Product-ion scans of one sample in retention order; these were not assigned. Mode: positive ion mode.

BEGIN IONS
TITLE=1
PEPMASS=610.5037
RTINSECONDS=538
85.000 155
95.057 73
109.075 83
144.080 49
165.142 48
177.144 47
193.140 170
239.221 47
257.234 72
295.179 523
296.184 86
297.194 109
357.194 49
610.503 999
END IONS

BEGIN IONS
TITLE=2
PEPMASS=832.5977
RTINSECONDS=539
104.080 327
132.079 210
184.055 148
624.446 123
664.482 218
665.494 205
746.521 487
747.527 303
786.554 814
787.559 405
788.558 118
814.583 167
815.586 104
832.598 999
END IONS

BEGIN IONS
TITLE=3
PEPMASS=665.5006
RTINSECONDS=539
101.945 41
129.979 193
147.991 941
300.279 37
349.264 32
538.517 129
539.521 52
540.473 831
541.477 322
542.483 50
558.484 999
559.486 344
560.490 63
665.500 872
END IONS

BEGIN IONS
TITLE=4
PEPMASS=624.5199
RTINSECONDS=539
84.999 23
165.143 29
207.157 33
262.240 34
325.203 20
393.963 27
455.983 28
475.989 28
477.985 45
540.004 126
558.014 42
622.029 999
622.505 40
624.519 242
END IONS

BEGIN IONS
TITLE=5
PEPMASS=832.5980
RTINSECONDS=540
104.080 331
132.078 260
184.054 223
624.445 156
664.478 241
665.490 275
705.513 129
706.489 132
746.522 701
747.525 361
786.552 548
787.557 286
814.585 173
832.598 999
END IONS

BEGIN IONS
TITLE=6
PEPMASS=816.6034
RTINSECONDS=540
104.081 195
105.085 18
132.079 98
178.089 22
184.055 101
361.268 17
798.591 348
799.595 181
800.599 44
801.596 16
813.527 12
814.531 11
814.624 112
816.602 999
END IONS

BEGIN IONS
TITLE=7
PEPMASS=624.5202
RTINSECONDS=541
84.999 21
165.143 32
207.158 39
262.239 23
393.963 27
455.982 22
475.989 27
477.985 43
540.004 123
558.017 37
622.028 999
622.500 25
624.519 292
END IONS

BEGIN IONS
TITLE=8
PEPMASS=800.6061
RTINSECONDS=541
104.080 156
105.083 10
132.079 78
178.088 15
184.055 322
185.057 20
472.361 13
712.495 10
766.576 9
797.515 9
797.569 12
798.558 8
798.587 9
800.607 999
END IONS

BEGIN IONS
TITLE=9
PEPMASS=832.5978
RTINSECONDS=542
104.080 317
132.078 342
184.054 254
624.446 270
664.479 320
665.495 269
705.520 146
706.494 298
746.522 999
747.527 544
786.552 370
787.559 194
814.586 170
832.597 983
END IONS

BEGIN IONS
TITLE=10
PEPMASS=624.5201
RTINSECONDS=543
165.143 36
207.158 38
393.966 28
455.983 23
475.990 25
477.985 45
540.004 110
558.015 38
622.029 999
624.520 287
END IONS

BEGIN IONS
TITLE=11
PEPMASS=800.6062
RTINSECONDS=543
86.067 6
104.080 151
105.083 9
132.078 68
133.081 8
178.088 17
184.055 201
185.057 16
472.363 11
544.360 8
797.563 9
798.559 9
798.599 8
800.607 999
END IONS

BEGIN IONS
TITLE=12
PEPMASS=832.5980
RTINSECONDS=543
104.080 336
132.078 246
184.055 239
624.448 220
664.480 238
665.493 302
666.495 129
706.493 418
707.494 188
746.522 861
747.529 468
786.554 159
814.590 145
832.598 999
END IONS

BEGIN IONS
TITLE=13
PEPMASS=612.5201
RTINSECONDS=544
84.999 170
95.058 16
97.074 17
144.080 35
177.145 60
195.156 69
239.223 32
257.234 46
295.178 19
297.195 247
298.198 49
356.271 23
610.505 43
612.520 999
END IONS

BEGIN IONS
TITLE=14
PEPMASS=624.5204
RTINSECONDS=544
85.000 25
165.143 42
189.145 21
207.157 55
393.964 30
455.983 25
475.989 28
477.985 43
540.004 128
558.015 39
622.029 999
624.520 351
END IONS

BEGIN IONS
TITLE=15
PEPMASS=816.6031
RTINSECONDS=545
104.080 185
132.078 79
184.054 145
361.263 16
745.486 37
746.484 18
798.592 291
799.598 184
800.594 32
801.602 18
813.541 16
813.596 14
814.623 146
816.602 999
END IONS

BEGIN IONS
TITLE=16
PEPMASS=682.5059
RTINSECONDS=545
85.000 334
145.079 205
147.094 167
149.074 152
161.112 162
175.093 288
177.073 270
197.118 154
213.148 226
355.183 186
577.455 163
679.441 999
680.445 572
680.586 598
END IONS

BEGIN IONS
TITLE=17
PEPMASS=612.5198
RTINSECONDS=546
84.999 176
95.058 15
97.074 19
109.075 12
144.079 38
177.145 60
195.157 72
239.223 37
257.234 42
297.195 240
298.199 47
356.272 21
610.504 27
612.520 999
END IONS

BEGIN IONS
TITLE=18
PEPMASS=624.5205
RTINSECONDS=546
84.999 28
165.143 46
189.145 21
207.157 56
309.195 21
393.965 26
455.982 20
475.990 26
477.985 39
540.005 120
558.017 37
622.029 999
624.520 416
END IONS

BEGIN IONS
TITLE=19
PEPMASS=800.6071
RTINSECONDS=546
86.068 8
104.081 164
105.083 7
132.078 64
133.082 7
178.088 17
184.055 154
185.058 9
472.358 8
508.202 9
544.364 9
797.512 23
798.530 15
800.607 999
END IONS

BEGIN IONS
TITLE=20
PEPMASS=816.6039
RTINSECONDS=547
104.080 144
132.078 64
178.090 13
184.054 78
361.260 14
499.336 16
745.491 39
746.494 21
760.541 14
798.592 256
799.598 167
800.602 46
814.620 154
816.603 999
END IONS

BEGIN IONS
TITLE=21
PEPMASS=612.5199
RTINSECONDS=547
84.999 199
95.058 18
97.074 23
144.080 44
177.144 65
195.157 79
239.222 37
257.234 38
275.246 13
297.195 265
298.198 50
356.271 21
610.503 15
612.520 999
END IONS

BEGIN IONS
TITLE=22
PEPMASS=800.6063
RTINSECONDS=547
86.068 6
104.080 166
105.083 11
132.078 76
178.088 18
184.055 160
185.058 16
472.359 8
544.359 10
575.426 7
745.493 12
797.514 19
798.515 11
800.607 999
END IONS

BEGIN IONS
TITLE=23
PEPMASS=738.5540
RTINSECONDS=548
123.092 148
243.197 398
260.224 999
261.228 270
278.236 280
280.251 739
309.232 147
376.314 366
394.325 233
510.463 215
522.464 314
540.475 339
558.488 530
559.490 228
END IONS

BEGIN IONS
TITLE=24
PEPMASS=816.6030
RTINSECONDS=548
104.081 170
132.079 58
184.055 87
493.270 16
499.342 42
500.342 15
745.487 70
746.492 48
760.535 47
798.592 281
799.597 146
800.601 37
814.616 164
816.603 999
END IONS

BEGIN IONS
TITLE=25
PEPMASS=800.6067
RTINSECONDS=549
86.068 12
104.081 209
105.084 8
132.078 98
133.082 11
178.089 16
184.055 208
185.058 9
472.360 8
544.365 11
745.483 9
797.517 8
798.526 10
800.607 999
END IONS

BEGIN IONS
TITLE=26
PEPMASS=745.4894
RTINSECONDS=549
84.999 11
184.055 124
309.233 23
428.367 106
429.373 26
469.276 23
471.292 11
491.257 10
493.274 201
494.280 68
495.285 25
517.275 10
743.509 16
745.489 999
END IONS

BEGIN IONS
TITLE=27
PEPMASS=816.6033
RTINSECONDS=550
104.081 174
132.078 57
178.088 15
184.054 117
361.271 14
499.339 122
500.337 29
746.489 15
798.591 234
799.594 147
800.601 37
813.558 21
814.612 183
816.602 999
END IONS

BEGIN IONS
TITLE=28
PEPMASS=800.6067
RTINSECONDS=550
86.068 11
104.080 225
105.085 11
132.078 90
178.087 22
184.054 206
185.058 13
472.361 9
544.362 10
797.522 7
798.613 6
800.608 999
END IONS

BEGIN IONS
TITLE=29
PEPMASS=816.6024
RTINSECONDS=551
104.080 209
132.078 108
178.089 16
184.055 152
361.271 15
499.338 116
500.341 48
745.489 15
798.594 285
799.597 150
800.598 43
813.536 20
814.598 251
816.602 999
END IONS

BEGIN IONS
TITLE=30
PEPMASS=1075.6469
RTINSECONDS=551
163.039 6
311.244 6
313.259 11
327.186 5
341.159 6
819.400 9
821.417 18
911.571 26
912.593 9
1072.669 8
1073.645 7
1073.705 6
1075.647 999
END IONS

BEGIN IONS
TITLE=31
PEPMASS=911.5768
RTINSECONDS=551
104.081 14
184.053 12
515.233 10
639.281 13
655.330 28
659.362 58
660.364 24
745.490 17
746.487 10
749.516 16
851.558 16
892.635 10
909.564 18
911.577 999
END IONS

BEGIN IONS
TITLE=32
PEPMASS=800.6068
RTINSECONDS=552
86.067 8
104.080 211
105.083 9
132.078 81
133.080 8
178.088 16
184.054 182
185.057 11
472.361 15
544.363 9
745.488 8
797.566 5
798.558 6
800.607 999
END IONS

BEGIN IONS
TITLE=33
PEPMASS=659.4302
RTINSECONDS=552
262.240 44
280.251 44
283.156 41
355.180 999
356.183 258
357.187 64
500.480 185
501.482 73
518.490 236
519.495 73
656.550 84
657.455 58
657.553 31
659.429 287
END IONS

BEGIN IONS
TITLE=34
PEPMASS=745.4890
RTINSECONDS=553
85.000 8
184.054 64
239.223 10
313.264 16
428.367 58
429.371 17
489.242 55
490.247 22
497.305 146
498.308 40
499.314 8
742.497 8
743.490 9
745.488 999
END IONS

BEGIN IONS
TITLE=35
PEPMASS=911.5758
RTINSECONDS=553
184.055 15
343.181 12
497.304 13
515.242 17
639.274 16
655.329 28
659.366 65
660.365 21
745.488 97
746.490 51
851.566 13
909.566 12
909.625 16
911.575 999
END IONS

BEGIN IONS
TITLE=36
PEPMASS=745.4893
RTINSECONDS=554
184.054 46
239.223 10
305.199 8
313.264 27
428.368 39
429.373 10
475.323 8
489.243 75
490.248 23
497.305 194
498.309 48
499.311 8
743.483 9
745.488 999
END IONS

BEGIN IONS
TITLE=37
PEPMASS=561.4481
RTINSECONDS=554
121.076 94
133.078 145
147.094 140
213.148 203
219.083 121
231.158 198
305.201 159
309.231 81
313.263 999
314.266 143
445.325 74
501.350 257
502.354 98
559.419 81
END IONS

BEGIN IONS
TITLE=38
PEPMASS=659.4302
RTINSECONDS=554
262.241 103
280.252 90
283.155 381
327.221 91
355.180 264
500.480 320
501.484 99
518.492 405
519.494 152
641.441 102
656.551 187
657.451 120
657.549 112
659.430 999
END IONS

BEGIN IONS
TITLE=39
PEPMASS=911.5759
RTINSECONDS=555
313.262 8
314.267 7
347.085 6
655.332 26
656.335 10
659.363 68
660.366 22
661.370 6
749.519 10
911.575 999
END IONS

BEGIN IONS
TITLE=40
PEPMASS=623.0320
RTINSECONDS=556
207.157 59
331.943 85
351.952 69
393.963 150
413.971 115
415.965 98
455.982 127
475.990 182
477.986 313
540.004 830
541.008 85
558.015 229
621.412 56
623.032 999
END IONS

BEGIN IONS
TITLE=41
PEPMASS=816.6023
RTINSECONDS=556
86.068 13
104.080 217
132.079 122
133.080 16
178.088 20
184.054 91
499.337 42
500.346 14
798.593 259
799.597 156
800.604 43
813.552 28
814.590 544
816.601 999
END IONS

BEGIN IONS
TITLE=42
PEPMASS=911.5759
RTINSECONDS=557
184.054 14
259.157 12
313.264 12
343.177 11
415.166 34
471.233 25
527.298 34
581.240 13
655.331 30
656.337 14
659.364 87
660.368 26
749.524 14
911.576 999
END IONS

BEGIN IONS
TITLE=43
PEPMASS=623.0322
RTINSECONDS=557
331.945 74
351.952 48
371.173 46
393.965 142
413.970 96
415.966 100
455.983 129
475.988 144
477.986 290
540.004 757
541.004 73
558.014 224
621.414 97
623.031 999
END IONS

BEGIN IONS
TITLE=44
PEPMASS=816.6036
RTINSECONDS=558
86.068 25
104.081 281
132.078 133
138.069 29
178.089 36
184.055 98
328.310 30
499.335 55
798.592 274
799.595 171
800.600 47
813.544 34
814.588 638
816.602 999
END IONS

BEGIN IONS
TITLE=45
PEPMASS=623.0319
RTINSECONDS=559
289.931 57
331.943 94
351.952 76
355.180 88
393.964 201
413.971 121
415.966 123
455.982 155
475.990 173
477.986 310
540.004 801
541.008 98
558.015 250
623.031 999
END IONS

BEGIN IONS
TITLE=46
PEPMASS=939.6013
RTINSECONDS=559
207.979 12
297.177 12
339.178 12
355.179 12
371.169 10
472.238 11
581.235 11
605.401 24
645.215 12
774.556 105
775.555 44
935.583 10
937.596 104
939.601 999
END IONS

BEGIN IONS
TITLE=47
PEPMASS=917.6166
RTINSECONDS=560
415.169 430
471.232 304
472.237 187
527.298 306
579.260 276
580.261 177
607.258 189
639.282 527
640.287 217
774.553 999
775.557 695
776.565 233
885.560 364
886.562 168
END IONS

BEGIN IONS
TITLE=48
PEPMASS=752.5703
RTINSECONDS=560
81.040 184
179.160 224
257.213 756
274.240 483
275.225 343
280.251 999
281.255 205
376.314 304
394.325 207
536.480 189
554.492 707
555.495 319
572.503 381
573.506 196
END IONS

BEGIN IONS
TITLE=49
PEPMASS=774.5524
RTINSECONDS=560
184.055 14
346.263 16
494.306 5
612.498 18
613.501 8
771.511 6
771.544 6
772.510 8
774.552 999
END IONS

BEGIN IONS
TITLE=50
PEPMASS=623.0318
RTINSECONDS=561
331.944 92
351.952 52
355.179 545
356.183 109
393.964 189
413.970 113
415.964 103
455.983 151
475.989 164
477.986 295
540.004 853
541.007 101
558.015 263
623.031 999
END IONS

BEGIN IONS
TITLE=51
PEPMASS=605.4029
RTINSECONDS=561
161.039 52
179.051 52
189.037 35
207.048 109
225.060 362
226.062 42
339.184 109
433.251 125
493.275 116
545.380 228
546.380 83
602.440 102
603.446 87
605.402 999
END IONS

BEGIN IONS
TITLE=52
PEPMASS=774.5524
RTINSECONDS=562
184.055 56
339.186 6
346.264 24
494.307 6
612.495 13
613.496 8
771.506 17
771.554 24
772.508 17
774.552 999
END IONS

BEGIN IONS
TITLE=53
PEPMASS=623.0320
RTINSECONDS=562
289.932 41
331.944 70
351.951 69
393.964 150
413.970 113
415.967 118
455.982 146
457.979 47
475.990 155
477.985 301
540.004 796
541.006 78
558.016 237
623.031 999
END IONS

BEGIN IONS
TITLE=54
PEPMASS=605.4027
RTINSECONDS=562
161.038 61
207.047 112
225.060 373
309.207 88
339.185 128
351.149 62
433.250 141
490.310 75
493.277 119
545.377 197
546.380 82
602.437 446
603.442 250
605.401 999
END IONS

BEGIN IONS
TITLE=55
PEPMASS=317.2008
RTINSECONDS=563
105.044 777
109.039 881
123.056 629
133.077 939
145.079 999
147.095 835
159.095 788
161.076 770
171.096 647
189.109 919
241.143 638
253.181 901
299.189 648
317.199 792
END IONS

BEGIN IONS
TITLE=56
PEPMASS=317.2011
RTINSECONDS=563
93.042 678
105.043 927
109.038 744
119.060 941
123.057 585
143.062 999
145.079 869
149.073 614
157.080 597
159.096 723
161.075 796
171.098 605
175.092 568
183.098 554
END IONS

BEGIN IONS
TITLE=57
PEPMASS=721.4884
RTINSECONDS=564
104.080 28
184.055 77
185.060 12
285.230 32
286.236 12
371.246 22
469.274 168
470.275 50
493.276 77
494.278 24
718.554 20
719.488 23
719.552 21
721.489 999
END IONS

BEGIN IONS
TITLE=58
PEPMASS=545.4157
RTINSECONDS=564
201.072 116
403.310 21
429.326 20
433.328 24
455.346 50
483.340 179
484.345 61
485.348 27
525.391 37
526.396 29
529.412 14
542.390 22
543.400 259
545.415 999
END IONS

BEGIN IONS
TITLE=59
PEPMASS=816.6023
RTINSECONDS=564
104.080 349
105.083 31
132.078 146
184.054 395
497.395 113
498.396 54
508.205 56
747.510 26
798.593 284
799.596 171
800.600 72
813.527 45
814.588 823
816.601 999
END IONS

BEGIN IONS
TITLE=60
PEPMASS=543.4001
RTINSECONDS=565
135.094 40
201.070 287
377.297 47
443.342 83
455.347 92
483.342 469
484.347 156
485.346 39
499.272 591
500.275 359
501.285 55
525.384 65
541.383 137
543.399 999
END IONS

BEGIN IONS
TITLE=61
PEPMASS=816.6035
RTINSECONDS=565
104.080 306
132.079 142
184.054 431
185.057 47
341.203 26
497.393 62
508.206 62
629.549 52
798.594 293
799.598 133
800.609 47
813.554 43
814.587 734
816.601 999
END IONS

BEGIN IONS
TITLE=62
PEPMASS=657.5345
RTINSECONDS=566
276.255 581
334.301 393
339.183 165
500.478 300
501.483 162
514.496 999
515.499 312
518.491 432
519.492 165
532.507 827
533.511 324
654.564 627
655.453 427
655.569 337
END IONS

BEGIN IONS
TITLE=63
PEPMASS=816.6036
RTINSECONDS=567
86.068 28
104.080 256
132.078 153
178.090 28
184.054 715
185.057 27
629.549 42
747.502 64
798.595 283
799.597 161
800.604 61
813.546 70
814.587 637
816.602 999
END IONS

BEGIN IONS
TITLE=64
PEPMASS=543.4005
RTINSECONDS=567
107.059 22
121.076 20
181.030 36
373.227 46
405.290 23
429.325 24
483.342 50
484.388 23
499.269 102
500.274 70
527.399 23
540.406 27
541.382 96
543.400 999
END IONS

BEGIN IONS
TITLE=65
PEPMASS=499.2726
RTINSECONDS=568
109.039 186
110.043 57
133.080 61
153.034 160
157.082 57
165.071 68
181.030 678
181.065 54
199.042 128
237.100 52
359.282 52
390.255 62
497.391 999
499.270 546
END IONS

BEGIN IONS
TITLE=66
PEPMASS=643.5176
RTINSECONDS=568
262.239 710
263.243 140
264.254 67
280.251 272
337.169 147
500.479 978
501.483 353
502.491 138
518.491 999
519.493 386
520.501 174
640.445 187
640.948 131
641.446 117
END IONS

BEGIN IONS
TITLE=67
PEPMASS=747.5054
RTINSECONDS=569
184.055 136
185.057 13
309.229 10
311.245 15
428.368 23
493.274 72
494.279 23
495.289 138
496.292 42
497.290 9
744.588 20
745.491 13
745.589 12
747.504 999
END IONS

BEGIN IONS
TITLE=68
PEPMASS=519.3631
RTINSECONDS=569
95.059 23
109.076 16
135.057 16
137.075 18
237.131 104
238.133 16
247.154 28
280.254 23
407.234 214
408.237 47
475.337 21
500.484 31
517.384 730
519.362 999
END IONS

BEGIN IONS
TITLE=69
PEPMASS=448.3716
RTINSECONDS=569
91.024 51
105.045 47
109.075 34
135.093 41
151.054 88
165.072 78
179.047 47
203.089 45
219.086 43
358.271 34
378.298 42
399.233 34
445.276 34
448.371 999
END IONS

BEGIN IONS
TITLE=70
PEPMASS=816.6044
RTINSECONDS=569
104.080 247
132.078 91
184.054 999
185.059 74
629.548 32
630.549 25
747.503 86
748.506 46
798.596 267
799.596 160
800.605 63
813.556 72
814.589 428
816.602 837
END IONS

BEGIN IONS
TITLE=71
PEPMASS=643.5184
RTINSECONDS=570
262.240 720
263.243 128
264.254 69
280.251 286
339.185 90
500.479 900
501.484 376
502.491 122
518.490 999
519.494 344
520.503 168
640.446 118
640.948 62
641.450 131
END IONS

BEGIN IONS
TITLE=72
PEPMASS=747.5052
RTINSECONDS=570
184.055 630
185.060 30
325.207 26
355.179 32
428.369 87
429.376 34
493.274 78
495.290 115
497.305 67
744.588 70
745.493 40
745.532 58
745.588 52
747.504 999
END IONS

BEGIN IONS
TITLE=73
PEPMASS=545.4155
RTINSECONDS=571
109.075 20
201.071 59
229.141 36
257.174 22
359.212 158
445.327 39
455.341 21
483.341 180
484.343 41
513.391 33
527.403 52
542.406 30
543.402 553
545.415 999
END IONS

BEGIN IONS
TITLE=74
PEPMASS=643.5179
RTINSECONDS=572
262.240 739
263.243 139
264.254 98
280.251 290
337.168 69
339.185 77
500.480 989
501.483 331
502.491 151
518.490 999
519.494 355
520.502 164
640.447 97
641.439 128
END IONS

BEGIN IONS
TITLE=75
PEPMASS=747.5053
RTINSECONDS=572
184.055 137
185.059 13
313.262 27
428.367 21
429.371 11
491.258 66
492.263 15
495.287 11
497.305 157
498.308 42
744.596 12
745.498 13
745.594 15
747.505 999
END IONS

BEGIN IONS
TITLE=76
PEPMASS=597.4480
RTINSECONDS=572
95.058 32
177.071 24
297.175 26
338.179 39
339.183 144
340.185 32
341.199 235
342.201 50
343.214 74
344.219 23
579.444 23
594.420 390
595.431 632
597.448 999
END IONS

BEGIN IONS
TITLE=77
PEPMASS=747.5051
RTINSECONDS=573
184.054 47
239.222 10
243.069 5
313.263 23
314.265 6
428.366 11
475.323 8
491.258 72
492.262 21
493.268 6
497.306 170
498.310 47
499.309 9
747.504 999
END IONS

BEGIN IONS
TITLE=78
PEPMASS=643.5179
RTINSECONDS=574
262.240 639
263.244 103
264.256 77
280.252 313
339.183 96
355.182 67
500.479 992
501.484 388
502.493 192
518.490 999
519.493 429
520.504 276
640.443 85
641.434 154
END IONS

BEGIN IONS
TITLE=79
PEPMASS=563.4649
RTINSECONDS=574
95.058 58
121.077 66
123.093 62
133.078 57
135.094 127
149.110 136
159.096 65
215.164 211
233.175 178
234.177 57
307.217 174
313.263 999
314.266 198
561.448 72
END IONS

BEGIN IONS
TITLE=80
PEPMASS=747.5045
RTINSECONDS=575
184.055 100
185.058 10
239.223 10
313.264 23
314.268 7
428.370 16
491.258 92
492.261 22
497.306 189
498.311 54
499.311 10
744.589 8
745.518 9
747.505 999
END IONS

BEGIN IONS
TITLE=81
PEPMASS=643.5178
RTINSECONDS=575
262.239 659
263.244 129
264.256 186
280.251 330
339.184 122
500.479 999
501.483 362
502.492 294
503.498 95
518.489 951
519.493 324
520.505 309
521.508 67
641.436 91
END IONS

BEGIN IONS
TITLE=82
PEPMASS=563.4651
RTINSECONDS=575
95.058 116
135.093 255
147.095 167
149.110 171
215.162 188
233.176 241
282.266 234
307.215 199
310.300 308
313.263 999
314.266 173
431.342 191
561.403 195
561.447 333
END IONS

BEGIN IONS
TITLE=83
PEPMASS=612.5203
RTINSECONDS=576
84.999 160
144.079 49
177.143 72
195.155 65
297.194 229
298.198 50
338.175 85
339.182 47
355.179 60
609.445 170
609.506 64
610.447 111
610.510 80
612.520 999
END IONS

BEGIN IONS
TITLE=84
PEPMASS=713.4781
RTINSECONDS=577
135.093 51
168.050 94
184.054 822
185.059 57
213.147 41
330.269 214
331.270 99
336.316 65
349.190 58
355.180 999
356.184 244
711.470 53
711.518 67
713.486 139
END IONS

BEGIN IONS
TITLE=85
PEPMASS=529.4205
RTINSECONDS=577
119.058 18
271.156 17
483.376 16
526.392 242
527.404 805
529.419 999
END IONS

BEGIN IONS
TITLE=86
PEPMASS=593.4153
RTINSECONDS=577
107.059 14
109.078 12
159.095 13
325.202 18
337.165 58
339.183 120
340.186 24
341.203 37
377.296 13
497.268 16
590.417 14
590.466 27
591.405 64
593.416 999
END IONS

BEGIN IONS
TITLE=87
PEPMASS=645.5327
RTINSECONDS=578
262.240 650
264.256 742
265.259 135
280.252 503
281.256 102
500.480 784
501.483 337
502.494 999
503.498 373
518.492 851
519.494 293
520.506 943
521.509 377
643.438 211
END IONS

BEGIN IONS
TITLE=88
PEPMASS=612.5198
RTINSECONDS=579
84.999 166
144.079 41
177.145 63
195.156 80
239.221 46
257.233 47
297.195 234
298.197 48
355.177 88
457.322 45
609.434 150
610.437 103
610.503 56
612.519 999
END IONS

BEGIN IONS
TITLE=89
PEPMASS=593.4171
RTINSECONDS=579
119.061 37
145.079 40
159.094 35
175.093 34
317.199 102
337.167 84
338.176 34
339.183 241
340.185 58
341.202 95
579.442 41
590.454 98
591.409 170
593.418 999
END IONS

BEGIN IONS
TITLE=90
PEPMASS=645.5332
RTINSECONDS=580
262.240 384
263.244 95
264.256 814
265.259 156
280.252 413
343.217 106
500.480 547
501.484 186
502.496 910
503.499 393
518.491 507
519.493 202
520.506 999
521.509 380
END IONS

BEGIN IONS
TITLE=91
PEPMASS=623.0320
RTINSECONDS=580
289.932 60
331.944 97
351.953 66
393.963 208
413.969 101
415.966 106
455.982 158
457.977 46
475.991 187
477.986 300
540.005 844
541.006 108
558.016 289
623.032 999
END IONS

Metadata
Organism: Sarcophyton glaucum
Mass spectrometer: maXis
Preparation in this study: Dried coral extracted with dichloromethane-methanol (1:1); reverse-phase C18 LC, ESI positive mode on a Bruker maXis QTOF.
Study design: Extracts of soft corals collected around an island in Indonesia were profiled by LC-MS/MS for molecular networking of diterpenoids such as cembranes. Samples are individual coral colonies plus reference samples, with no experimental intervention.
This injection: extract: dichloromethane-methanol (1:1); material: soft coral, dried; method: C18 reverse phase, ESI positive, maXis; setting: marine, 5-30 m depth
Study: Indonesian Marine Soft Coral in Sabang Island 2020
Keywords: Diterpenoid, Cembrane, Sabang Island
